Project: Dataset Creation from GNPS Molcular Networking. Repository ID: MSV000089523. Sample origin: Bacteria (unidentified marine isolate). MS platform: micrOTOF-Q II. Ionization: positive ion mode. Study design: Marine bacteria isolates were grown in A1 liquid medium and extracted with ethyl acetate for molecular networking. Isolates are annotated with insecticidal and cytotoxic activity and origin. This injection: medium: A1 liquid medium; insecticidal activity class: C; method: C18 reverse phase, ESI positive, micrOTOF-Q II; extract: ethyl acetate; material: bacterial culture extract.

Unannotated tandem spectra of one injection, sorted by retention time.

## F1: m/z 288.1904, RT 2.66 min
**dominant** 288.188
**minor** 109.063	110.039	118.083	119.039	133.049	137.044	270.174
**trace** 82.064	94.027	95.082	98.075	99.084	100.075	107.032	108.052	111.063	115.057	117.061	122.059	123.060	125.110	129.058	150.079	166.021	270.085	271.233	286.180

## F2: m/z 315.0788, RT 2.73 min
**dominant** 97.025
**minor** 136.055	137.039	284.091	285.242	313.154
**trace** 54.050	96.046	97.098	98.043	125.064	130.062	150.075	161.064	235.027	252.126	270.064	274.062	282.107	282.331	287.053	295.900	296.085	296.186	298.141	301.894	302.055	312.154

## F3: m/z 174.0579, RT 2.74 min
**dominant** 102.043	103.056	104.057	174.057
**major** 91.041	113.029	114.034	116.034	118.067	128.078	130.056	146.057	157.081
**minor** 117.059	133.128	172.082	172.156

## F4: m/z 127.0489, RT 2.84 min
**dominant** 110.021
**minor** 62.664	102.501

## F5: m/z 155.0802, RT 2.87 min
**dominant** 127.085
**major** 123.066	155.077
**minor** 109.036	126.071

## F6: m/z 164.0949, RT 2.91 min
**dominant** 94.035	108.036	120.045	121.056
**major** 119.033	122.064	123.054	149.084
**minor** 94.103	107.036	118.850

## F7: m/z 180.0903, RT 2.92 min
**dominant** 108.077	109.047	110.045	127.030
**major** 93.021	102.085	121.050	122.050	136.080	164.915
**minor** 103.012	111.038	118.936	134.963	162.092

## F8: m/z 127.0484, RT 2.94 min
**dominant** 110.023
**minor** 58.021

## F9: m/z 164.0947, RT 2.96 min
**dominant** 121.048	164.095
**major** 93.026	94.040	106.065	108.054	119.033	120.045	122.056	123.071
**minor** 92.024	96.051	102.089	103.050	105.036	107.039	110.059	120.833	120.983	130.064	136.021	148.063
**trace** 149.068	150.051

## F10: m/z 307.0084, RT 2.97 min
**dominant** 110.043	120.045	121.053	123.078	127.090	129.039	146.001	155.123	173.013	262.974	263.032	264.971	272.080	282.034	290.129	305.141
**major** 158.083	260.996	288.229	289.684	290.252
**minor** 96.924	241.000	288.073

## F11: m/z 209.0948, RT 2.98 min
**dominant** 94.061	98.057	104.045	122.055
**major** 93.050	106.064	115.050	123.063	150.058
**minor** 92.880	95.062	105.036	107.078	108.042	113.983	114.107	117.041	118.019	119.054	133.967	135.025	137.045	146.048	151.094	155.147	193.070
**trace** 180.151

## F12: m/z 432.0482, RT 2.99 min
**dominant** 307.012
**minor** 97.026	176.053	281.923	308.011	325.013	348.033
**trace** 98.058	142.063	201.102	202.201	205.220	253.120	282.060	299.115	300.112	309.077	325.137	346.037	349.040	354.991	365.152	371.112	377.025	377.992	410.088	427.890	430.249

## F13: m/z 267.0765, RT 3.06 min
**dominant** 136.067	137.041
**major** 94.048	99.940	107.045	127.974	129.976	138.083	265.111
**minor** 107.116

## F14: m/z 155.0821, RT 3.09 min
**dominant** 127.083
**major** 95.072	99.091	103.050
**minor** 94.021	95.023	98.048	107.064	108.067	113.969

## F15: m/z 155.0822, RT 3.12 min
**dominant** 99.089
**major** 94.018	107.056	111.064	127.081
**minor** 46.040

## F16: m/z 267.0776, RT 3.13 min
**dominant** 92.040	102.045	104.980	109.024	111.079	125.056	136.053	137.040	199.150	265.152
**major** 97.922	135.067	155.070	181.815
**minor** 134.050	264.874

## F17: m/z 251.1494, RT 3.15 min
**dominant** 110.071
**minor** 78.068	93.042	95.062	107.056	127.045	129.074	166.067	251.149
**trace** 96.074	103.048	106.073	109.972	110.852	111.111	113.004	119.091	120.056	126.049	130.063	135.054	159.065	186.090	203.956	249.049

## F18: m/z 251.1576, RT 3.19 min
**dominant** 110.071
**minor** 93.040	111.070
**trace** 91.050	94.038	103.043	106.053	107.054	108.080	112.118	115.034	115.960	117.052	120.047	121.033	132.064	137.912	138.082	178.134	249.129

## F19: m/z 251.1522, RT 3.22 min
**dominant** 110.074
**minor** 93.041	94.044	95.058	109.067	115.957	166.053	251.148
**trace** 92.962	97.060	100.011	105.108	111.084	112.047	115.029	119.027	120.042	121.048	123.088	131.971	137.039	138.058	146.053	147.074	162.036	171.075	235.117	249.137

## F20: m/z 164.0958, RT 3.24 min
**dominant** 121.048	164.092
**major** 119.033	120.042
**minor** 92.019	93.029	94.035	95.041	96.050	105.031	107.035	108.044	109.028	110.059	122.058	123.060	137.066	149.075	152.035
**trace** 102.055	103.049	104.013	112.048	124.068	148.155	153.076	155.092	162.073

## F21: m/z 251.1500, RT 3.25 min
**dominant** 110.069
**minor** 93.040	94.045	95.056	109.057	111.070	130.071
**trace** 91.056	100.115	103.019	105.101	106.044	107.048	109.983	112.068	115.965	120.045	121.039	131.910	134.096	135.013	145.072	147.073	152.060	154.034	156.986	167.061	249.120

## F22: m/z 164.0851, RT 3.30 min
**dominant** 121.050
**major** 94.035	108.044	119.031	120.040	122.054	123.065
**minor** 86.052	92.022	93.027	96.049	105.036	106.040	107.032	109.064	149.079	152.049
**trace** 93.957	96.997	107.943	117.054	118.948	123.151	124.056	138.077	148.069	155.917	162.092

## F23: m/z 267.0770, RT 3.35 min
**dominant** 97.050	119.071	121.130
**major** 95.078	121.968	136.061
**minor** 137.143	139.045

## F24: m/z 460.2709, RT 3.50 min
**dominant** 460.274
**minor** 96.003	100.066	108.062	110.058	126.086	154.087	169.111	262.181	263.019	274.110	278.118	281.059	282.060	290.166	295.144	299.024	311.068	333.124	349.030	395.150	395.270	397.145	398.235	414.056	415.049	416.065	433.240

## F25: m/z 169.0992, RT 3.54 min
**dominant** 106.062
**major** 107.058	123.083	125.065	126.047
**minor** 97.062	108.047	114.063
**trace** 98.027

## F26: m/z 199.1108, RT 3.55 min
**dominant** 97.073	121.069	134.071	135.089	153.109
**major** 94.065	98.052	104.046	107.059	108.070	109.080	110.111	117.931	119.083	125.063	133.082	154.109	155.109	181.096
**minor** 99.965	108.141	126.074	137.993	156.010

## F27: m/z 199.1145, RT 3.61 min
**dominant** 103.048	118.052	121.072	122.076
**major** 91.050	93.036	94.059	97.075	98.051	100.989	107.036	108.057	108.112	109.096	110.103	123.062	125.071	130.061	133.066	137.071	141.070	153.101	154.068	154.114	155.111
**minor** 106.978	117.053

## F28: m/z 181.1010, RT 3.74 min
**dominant** 165.047
**major** 95.999	105.055	109.088	122.048	136.099	150.032	163.091
**minor** 77.910	91.052	95.059	97.986	98.060	106.065	106.986	119.060	122.913	123.006	137.014	138.069	140.062	146.091	149.033
**trace** 164.960

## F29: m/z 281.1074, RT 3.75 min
**dominant** 123.076
**major** 122.066
**minor** 94.047	100.071	106.088	124.080	130.059	137.093	156.040	157.042	253.155	262.098	263.078	264.094	265.059	265.139	279.112
**trace** 132.082	146.051	158.095

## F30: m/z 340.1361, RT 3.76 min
**dominant** 294.146	330.050	338.153
**major** 104.057	110.061	178.075	213.023	249.117	257.014	274.082	275.102	283.046	303.099	313.205	320.042	322.131	323.120	323.261	324.106
**minor** 98.001	118.068	124.963	168.944	175.110	265.117	298.011	299.031	314.372
